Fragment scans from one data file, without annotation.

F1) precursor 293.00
mass=243.0000 | rel_int=100
mass=209.0000 | rel_int=59
mass=167.0000 | rel_int=21
mass=103.0000 | rel_int=28
mass=41.0000 | rel_int=24
